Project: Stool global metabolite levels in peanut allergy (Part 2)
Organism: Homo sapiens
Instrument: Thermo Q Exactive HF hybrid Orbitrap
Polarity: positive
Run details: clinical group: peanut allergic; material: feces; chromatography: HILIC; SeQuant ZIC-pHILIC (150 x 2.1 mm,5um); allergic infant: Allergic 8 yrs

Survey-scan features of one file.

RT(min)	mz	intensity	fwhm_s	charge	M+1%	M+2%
6.63	229.1191	4.2e5	14	-	-	-
6.63	282.1019	3.6e5	25	-	-	-
6.63	211.1180	2.9e5	20	-	-	-
6.63	166.1110	1.8e5	13	-	-	-
6.63	253.0945	1.6e5	19	-	-	-
6.63	112.0399	1.5e5	10	-	-	-
6.63	198.0954	1.3e5	15	-	-	-
6.66	226.1293	4.6e5	11	-	-	-
6.66	167.0698	4.3e5	17	-	-	-
6.66	189.0874	3.1e5	20	-	-	-
6.66	238.1084	2.6e5	15	-	-	-
6.66	209.0918	2.6e5	21	-	-	-
6.66	86.0606	2.1e5	18	-	-	-
6.66	199.0719	2.1e5	14	-	-	-
6.66	210.1241	1.6e5	23	-	-	-
6.66	238.0705	1.3e5	17	-	-	-
6.68	234.1693	3.4e5	22	-	-	-
6.68	241.0891	2.4e5	17	-	-	-
6.68	158.1181	2.2e5	8	-	-	-
6.68	116.0713	1.7e5	9	-	-	-
6.71	234.1709	3.7e5	15	-	-	-
6.71	163.1332	1.9e5	49	-	-	-
6.71	224.1136	1.8e5	20	-	-	-
6.71	161.0811	1.8e5	12	-	-	-
6.71	224.1038	1.5e5	18	-	-	-
6.71	125.0715	1.4e5	14	-	-	-
6.71	111.0445	1.4e5	25	-	-	-
6.74	114.0666	8.3e5	19	-	-	-
6.74	114.0918	4.7e5	29	-	-	-
6.74	250.1791	3.2e5	23	-	-	-
6.74	132.1022	3.0e5	38	-	-	-
6.74	256.1189	2.8e5	29	-	-	-
6.74	228.1241	2.7e5	14	-	-	-
6.74	161.0925	2.1e5	14	-	-	-
6.74	146.9807	2.1e5	35	-	-	-
6.74	187.0540	2.0e5	12	-	-	-
6.74	238.1197	2.0e5	8	-	-	-
6.74	238.1298	1.9e5	10	-	-	-
6.74	245.1122	1.9e5	21	-	-	-
6.74	155.0707	1.8e5	18	-	-	-
6.74	171.0657	1.8e5	36	-	-	-
6.74	280.1405	1.8e5	18	-	-	-
6.74	330.1746	1.7e5	23	-	-	-
6.74	163.1082	1.7e5	16	-	-	-
6.74	248.1141	1.7e5	10	-	-	-
6.74	271.1299	1.5e5	28	-	-	-
6.74	174.0879	1.5e5	13	-	-	-
6.74	354.2838	1.4e5	37	-	-	-
6.74	210.0768	1.4e5	17	-	-	-
6.76	175.1079	6.6e5	25	-	-	-
6.76	171.1131	6.2e5	49	-	-	-
6.76	242.1032	5.6e5	9	-	-	-
6.76	637.2909	4.7e5	11	-	-	-
6.76	206.1029	4.2e5	14	-	-	-
6.76	100.1127	2.8e5	14	-	-	-
6.76	227.1398	2.7e5	15	-	-	-
6.76	209.1283	2.6e5	15	-	-	-
6.76	209.0929	2.5e5	24	-	-	-
6.76	307.1636	1.9e5	25	-	-	-
6.76	187.0718	1.9e5	31	-	-	-
6.76	278.1486	1.8e5	23	-	-	-
6.76	284.1256	1.7e5	20	-	-	-
6.76	297.1443	1.6e5	36	-	-	-
6.76	230.1132	1.4e5	21	-	-	-
6.76	194.1396	1.4e5	21	-	-	-
6.78	147.0477	8.8e5	19	-	-	-
6.78	286.1411	5.8e5	17	-	-	-
6.78	216.1343	5.6e5	19	-	-	-
6.78	186.1127	5.5e5	15	-	-	-
6.78	144.9824	5.0e5	35	-	-	-
6.78	250.1810	3.9e5	20	-	-	-
6.78	259.1300	2.6e5	20	-	-	-
6.78	216.1240	2.2e5	16	-	-	-
6.78	156.1023	2.1e5	18	-	-	-
6.78	170.0927	2.0e5	14	-	-	-
6.78	214.0718	2.0e5	17	-	-	-
6.78	251.1746	1.9e5	61	-	-	-
6.78	296.1143	1.9e5	21	-	-	-
6.78	113.0602	1.8e5	33	-	-	-
6.78	271.1275	1.8e5	23	-	-	-
6.78	314.1249	1.8e5	7	-	-	-
6.78	307.1668	1.8e5	29	-	-	-
6.78	263.1138	1.7e5	12	-	-	-
6.78	834.3735	1.7e5	56	-	-	-
6.78	296.1591	1.6e5	28	-	-	-
6.78	246.0982	1.5e5	18	-	-	-
6.78	129.0662	1.5e5	19	-	-	-
6.78	254.1129	1.4e5	71	-	-	-
6.81	275.1377	7.7e5	21	-	-	-
6.81	275.1400	7.6e5	19	-	-	-
6.81	182.1024	7.3e5	11	-	-	-
6.81	244.1280	6.0e5	23	-	-	-
6.81	252.1225	4.8e5	23	-	-	-
6.81	184.1083	4.0e5	17	-	-	-
6.81	227.1025	3.7e5	16	-	-	-
6.81	203.1033	3.6e5	12	-	-	-
6.81	287.1330	3.2e5	25	-	-	-
6.81	259.1275	3.0e5	24	-	-	-
6.81	272.1138	2.9e5	22	-	-	-
6.81	185.1112	2.6e5	20	-	-	-
6.81	118.0868	2.6e5	35	-	-	-
6.81	335.1299	2.4e5	12	-	-	-
6.81	247.1070	2.4e5	11	-	-	-
6.81	311.1588	2.0e5	23	-	-	-
6.81	284.1232	1.8e5	36	-	-	-
6.81	461.2411	1.8e5	37	-	-	-
6.84	186.0765	3.0e5	35	-	-	-
6.84	294.1536	2.9e5	12	-	-	-
6.84	201.0871	2.7e5	28	-	-	-
6.84	270.1347	2.6e5	30	-	-	-
6.84	206.1386	2.3e5	11	-	-	-
6.84	144.1330	2.2e5	19	-	-	-
6.84	273.1914	1.9e5	22	-	-	-
6.84	245.1487	1.7e5	27	-	-	-
6.84	339.1902	1.6e5	23	-	-	-
6.84	256.1400	1.5e5	17	-	-	-
6.86	243.1329	8.4e5	31	-	-	-
6.86	213.1232	7.8e5	23	-	-	-
6.86	141.4336	4.1e5	10	-	-	-
6.86	326.0364	2.6e5	6	-	-	-
6.86	141.5892	2.6e5	20	-	-	-
6.86	254.1377	2.4e5	17	-	-	-
6.86	89.1079	2.3e5	8	-	-	-
6.86	227.1398	2.0e5	8	-	-	-
6.89	197.0921	8.5e5	12	-	-	-
6.89	637.3224	7.5e5	10	1	43	-
6.89	168.0149	7.3e5	6	-	-	-
6.89	143.0817	6.6e5	32	-	-	-
6.89	98.0968	6.5e5	11	-	-	-
6.89	141.0860	5.3e5	19	-	-	-
6.89	236.1134	4.2e5	17	-	-	-
6.89	276.1433	3.0e5	12	-	-	-
6.89	204.0871	2.8e5	19	-	-	-
6.89	181.0609	2.8e5	10	-	-	-
6.89	141.1064	2.3e5	10	-	-	-
6.89	141.1307	2.2e5	20	-	-	-
6.89	81.0534	2.1e5	13	-	-	-
6.89	107.8854	1.9e5	8	-	-	-
6.89	86.3668	1.8e5	14	-	-	-
6.89	121.7921	1.6e5	10	-	-	-
6.92	318.1926	8.1e5	28	1	32	-
6.92	141.0479	7.2e5	14	-	-	-
6.92	208.0641	6.9e5	17	-	-	-
6.92	244.1300	6.9e5	28	-	-	-
6.92	252.1241	5.9e5	11	-	-	-
6.92	184.1183	5.2e5	11	-	-	-
6.92	216.1349	4.2e5	6	-	-	-
6.92	337.1625	4.1e5	8	-	-	-
6.92	135.1021	3.9e5	16	-	-	-
6.92	189.0732	3.7e5	19	-	-	-
6.92	218.1389	3.6e5	13	-	-	-
6.92	185.0808	3.3e5	8	-	-	-
6.92	314.1221	3.1e5	20	-	-	-
6.92	204.1594	3.0e5	18	-	-	-
6.92	186.1126	3.0e5	8	-	-	-
6.92	308.1209	2.9e5	8	-	-	-
6.92	141.0310	2.4e5	19	-	-	-
6.92	212.0907	1.6e5	20	-	-	-
6.94	141.1259	9.0e5	8	-	-	-
6.94	187.1079	8.8e5	29	-	-	-
6.94	141.0824	7.2e5	25	-	-	-
6.94	243.1347	7.1e5	31	-	-	-
6.94	635.3043	6.1e5	14	-	-	-
6.94	222.1494	6.0e5	7	-	-	-
6.94	238.1641	2.5e5	18	-	-	-
6.94	107.8800	2.3e5	17	-	-	-
6.94	86.3632	1.6e5	20	-	-	-
6.94	70.6961	1.4e5	22	-	-	-
6.97	140.6698	6.4e5	19	-	-	-
6.97	157.0974	5.8e5	26	-	-	-
6.97	149.0597	5.4e5	17	-	-	-
6.97	98.0970	5.0e5	14	-	-	-
6.97	202.1078	5.0e5	18	-	-	-
6.97	135.1018	4.8e5	73	-	-	-
6.97	280.1380	2.8e5	9	-	-	-
6.97	141.1095	2.6e5	14	-	-	-
6.97	77.9459	2.4e5	12	-	-	-
6.97	141.1318	2.3e5	14	-	-	-
6.97	159.0765	1.4e5	35	-	-	-
7.00	141.4637	6.9e5	19	-	-	-
7.00	197.0925	6.3e5	12	-	-	-
7.00	144.0809	6.1e5	17	-	-	-
7.00	141.4336	5.2e5	6	-	-	-
7.00	227.1027	3.6e5	8	-	-	-
7.00	196.1080	3.3e5	9	-	-	-
7.00	190.0862	1.4e5	19	-	-	-
7.00	70.6996	1.3e5	11	-	-	-
7.02	184.1184	6.1e5	15	-	-	-
7.02	154.0867	5.9e5	17	-	-	-
7.02	140.6995	5.7e5	19	-	-	-
7.02	129.1047	5.1e5	8	-	-	-
7.02	116.0709	5.0e5	14	-	-	-
7.02	118.0655	4.7e5	8	-	-	-
7.02	142.0996	4.4e5	19	-	-	-
7.02	256.1376	4.4e5	19	-	-	-
7.02	330.1533	4.3e5	15	-	-	-
7.02	639.3384	4.1e5	26	-	-	-
7.02	215.1217	3.9e5	7	-	-	-
7.02	165.5792	3.7e5	6	-	-	-
7.02	296.1118	3.2e5	14	-	-	-
7.02	166.5957	3.1e5	7	-	-	-
7.02	107.8806	3.1e5	7	-	-	-
7.02	331.1657	2.7e5	11	-	-	-
7.02	96.2265	2.6e5	11	-	-	-
7.02	86.3643	2.5e5	7	-	-	-
7.02	451.2060	2.5e5	15	-	-	-
7.02	289.1386	1.7e5	19	-	-	-
7.02	272.1487	1.7e5	22	-	-	-
7.02	121.7868	1.5e5	17	-	-	-
7.02	316.1508	1.4e5	15	-	-	-
7.02	91.0546	1.4e5	20	-	-	-
7.04	141.1267	7.2e5	12	-	-	-
7.04	200.1031	7.0e5	12	-	-	-
7.04	175.1103	6.3e5	9	-	-	-
7.04	300.3374	5.5e5	11	-	-	-
7.04	131.0495	5.4e5	11	-	-	-
7.04	635.3120	4.8e5	17	-	-	-
7.04	263.1092	3.9e5	12	-	-	-
7.04	466.2408	3.8e5	12	-	-	-
7.04	262.1273	3.5e5	26	-	-	-
7.04	81.0451	3.3e5	15	-	-	-
7.04	832.3574	3.2e5	6	-	-	-
7.04	270.1436	2.7e5	15	-	-	-
7.04	320.1953	2.7e5	4	-	-	-
7.04	325.1742	2.7e5	33	-	-	-
7.04	155.0816	2.6e5	11	-	-	-
7.04	203.0918	2.4e5	29	-	-	-
7.04	140.9456	2.1e5	19	-	-	-
7.07	245.1849	8.6e5	18	-	-	-
7.07	230.1025	6.8e5	20	-	-	-
7.07	286.1382	5.9e5	45	-	-	-
7.07	332.1698	5.8e5	15	-	-	-
7.07	107.0496	5.2e5	9	-	-	-
7.07	258.1536	4.2e5	20	-	-	-
7.07	166.0504	3.9e5	15	-	-	-
7.07	207.1131	3.7e5	17	-	-	-
7.07	339.1535	3.2e5	19	-	-	-
7.07	253.1546	3.2e5	6	-	-	-
7.07	392.1808	2.7e5	7	-	-	-
7.07	166.1636	2.7e5	14	-	-	-
7.07	77.9438	2.5e5	9	-	-	-
7.07	120.1046	2.3e5	11	-	-	-
7.07	68.0499	2.0e5	10	-	-	-
7.07	268.1542	1.4e5	28	-	-	-
7.07	121.7877	1.4e5	7	-	-	-
7.07	316.1207	1.3e5	12	-	-	-
7.10	245.1868	9.1e5	17	-	-	-
7.10	205.1185	6.2e5	26	-	-	-
7.10	286.1413	6.0e5	28	-	-	-
7.10	171.1130	5.9e5	28	-	-	-
7.10	129.1051	4.7e5	9	-	-	-
7.10	218.1395	3.9e5	12	-	-	-
7.10	236.1850	3.8e5	32	-	-	-
7.10	251.1327	3.8e5	12	-	-	-
7.10	262.1297	3.7e5	23	-	-	-
7.10	253.1174	3.5e5	6	-	-	-
7.10	276.1454	2.8e5	13	-	-	-
7.10	236.1139	2.5e5	18	-	-	-
7.10	272.1498	2.5e5	13	-	-	-
7.10	254.1225	2.4e5	10	-	-	-
7.10	230.1129	2.4e5	29	-	-	-
7.10	222.1497	2.0e5	14	-	-	-
7.12	213.1236	8.2e5	23	-	-	-
7.12	318.1893	7.6e5	28	-	-	-
7.12	241.1270	5.6e5	15	-	-	-
7.12	262.1636	5.4e5	27	-	-	-
7.12	308.1090	4.3e5	19	-	-	-
7.12	339.1563	3.6e5	14	-	-	-
7.12	211.1159	3.6e5	12	-	-	-
7.12	253.1290	3.4e5	28	-	-	-
7.12	189.0739	3.1e5	10	-	-	-
7.12	303.1265	3.1e5	10	-	-	-
7.12	330.1560	2.6e5	6	-	-	-
7.12	137.0743	2.5e5	16	-	-	-
7.12	359.2634	2.1e5	23	-	-	-
7.15	337.1631	6.3e5	8	-	-	-
7.15	254.1123	5.1e5	23	-	-	-
7.15	216.0875	4.7e5	25	-	-	-
7.15	256.1400	4.0e5	10	-	-	-
7.15	201.1237	3.7e5	16	-	-	-
7.15	238.1064	3.5e5	25	-	-	-
7.15	243.0987	3.2e5	20	-	-	-
7.15	256.1286	3.0e5	22	-	-	-
7.15	285.1430	3.0e5	21	-	-	-
7.15	410.2148	2.9e5	9	-	-	-
7.15	227.1035	2.8e5	9	-	-	-
7.15	636.3114	2.4e5	13	-	-	-
7.15	195.0767	2.4e5	22	-	-	-
7.15	179.0816	2.3e5	34	-	-	-
7.15	237.0866	2.1e5	8	-	-	-
7.15	131.0496	2.0e5	12	-	-	-
7.15	226.1185	1.9e5	45	-	-	-
7.15	256.0809	1.9e5	22	-	-	-
7.15	120.0571	1.6e5	17	-	-	-
7.15	107.8741	1.5e5	5	-	-	-
7.15	204.6036	1.4e5	9	-	-	-
7.17	200.0922	9.2e5	23	-	-	-
7.17	337.1599	7.6e5	25	-	-	-
7.17	336.1566	7.3e5	25	-	-	-
7.17	262.1659	6.7e5	26	-	-	-
7.17	268.1168	5.9e5	19	1	18	-
7.17	165.0764	5.3e5	17	-	-	-
7.17	156.0656	5.3e5	14	-	-	-
7.17	216.0862	4.4e5	16	-	-	-
7.17	238.1082	4.4e5	17	-	-	-
7.17	138.0431	4.3e5	17	-	-	-
7.17	241.1292	3.9e5	14	-	-	-
7.17	253.1180	3.9e5	26	-	-	-
7.17	218.1032	3.8e5	26	-	-	-
7.17	245.1121	3.8e5	23	-	-	-
7.17	114.0554	3.7e5	8	-	-	-
7.17	303.1534	3.5e5	28	-	-	-
7.17	255.1325	3.5e5	24	-	-	-
7.17	198.0762	3.2e5	9	-	-	-
7.17	256.1167	3.2e5	9	-	-	-
7.17	198.1234	3.2e5	20	-	-	-
7.17	234.0974	3.2e5	10	-	-	-
7.17	260.1142	3.0e5	23	-	-	-
7.17	292.1378	3.0e5	25	-	-	-
7.17	233.1141	3.0e5	14	-	-	-
7.17	267.1331	3.0e5	29	-	-	-
7.17	283.1275	2.7e5	10	-	-	-
7.17	225.1244	2.6e5	14	-	-	-
7.17	232.1536	2.5e5	17	-	-	-
7.17	204.0868	2.4e5	9	-	-	-
7.17	192.1232	2.4e5	19	-	-	-
7.17	351.1539	2.3e5	29	-	-	-
7.17	148.0607	2.3e5	17	-	-	-
7.17	187.0579	2.2e5	14	-	-	-
7.17	317.1693	2.1e5	14	-	-	-
7.17	195.1226	1.9e5	8	-	-	-
7.17	152.1285	1.8e5	19	-	-	-
7.17	240.0977	1.8e5	19	-	-	-
7.17	153.0662	1.7e5	10	-	-	-
7.17	98.0606	1.6e5	38	-	-	-
7.17	129.0663	1.6e5	20	-	-	-
7.17	173.0811	1.5e5	14	-	-	-
7.20	116.0711	5.0e5	16	-	-	-
7.20	167.0818	5.0e5	19	-	-	-
7.20	133.0321	4.7e5	22	-	-	-
7.20	147.0655	4.7e5	17	-	-	-
7.20	245.1143	4.1e5	22	-	-	-
7.20	303.1566	3.6e5	25	-	-	-
7.20	198.1243	2.8e5	17	-	-	-
7.20	250.1060	2.5e5	22	-	-	-
7.20	198.1128	2.3e5	16	-	-	-
7.20	200.1284	2.2e5	16	-	-	-
7.20	278.1601	2.2e5	8	-	-	-
7.20	128.0710	2.1e5	19	-	-	-
7.20	217.1544	2.0e5	11	-	-	-
7.20	203.1028	1.7e5	17	-	-	-
7.20	213.0985	1.7e5	11	-	-	-
7.20	101.0603	1.5e5	14	-	-	-
7.20	296.1331	1.4e5	22	-	-	-
7.20	196.0577	1.4e5	8	-	-	-
7.20	328.1389	1.3e5	16	-	-	-
7.20	323.1950	1.3e5	24	-	-	-
7.22	313.1378	8.0e5	13	1	27	-
7.22	158.0815	7.9e5	25	-	-	-
7.22	156.0660	5.2e5	19	-	-	-
7.22	227.1380	3.1e5	6	-	-	-
7.22	258.1556	2.6e5	13	-	-	-
7.22	233.1127	2.5e5	18	-	-	-
7.22	232.1555	2.4e5	17	-	-	-
7.22	271.1648	2.2e5	33	-	-	-
7.22	250.1087	2.2e5	14	-	-	-
7.22	231.1335	1.9e5	28	-	-	-
7.22	283.1300	1.7e5	20	-	-	-
7.22	249.1596	1.6e5	26	-	-	-
7.22	208.1184	1.4e5	7	-	-	-
7.22	359.2672	1.4e5	14	-	-	-
7.22	308.1232	1.4e5	12	-	-	-
7.22	314.1248	1.4e5	19	-	-	-
7.22	184.0801	1.3e5	12	-	-	-
7.25	336.1540	6.8e5	29	-	-	-
7.25	240.1225	5.4e5	17	-	-	-
7.25	639.3433	3.2e5	17	1	38	-
7.25	154.0727	2.8e5	16	-	-	-
7.25	259.1300	2.3e5	28	-	-	-
7.25	315.1641	1.6e5	14	-	-	-
7.25	202.1440	1.3e5	10	-	-	-
7.27	175.0799	8.3e5	19	-	-	-
7.27	254.1147	5.4e5	22	1	13	-
7.27	114.0556	3.5e5	11	-	-	-
7.27	253.1306	3.2e5	17	-	-	-
7.27	255.1352	2.7e5	33	-	-	-
7.27	200.1290	2.6e5	11	-	-	-
7.27	231.1351	2.3e5	24	-	-	-
7.27	184.0610	2.0e5	14	-	-	-
7.27	180.0658	1.6e5	17	-	-	-
7.27	180.1367	1.4e5	10	-	-	-
7.27	278.1614	1.4e5	6	-	-	-
7.27	146.9806	1.3e5	13	-	-	-
7.29	184.0972	8.8e5	22	-	-	-
7.29	228.0983	7.3e5	19	-	-	-
7.29	186.1128	6.3e5	17	-	-	-
7.29	164.0922	4.4e5	19	-	-	-
7.29	242.1579	3.9e5	6	-	-	-
7.29	215.1383	3.2e5	17	-	-	-
7.29	243.0965	3.2e5	28	-	-	-
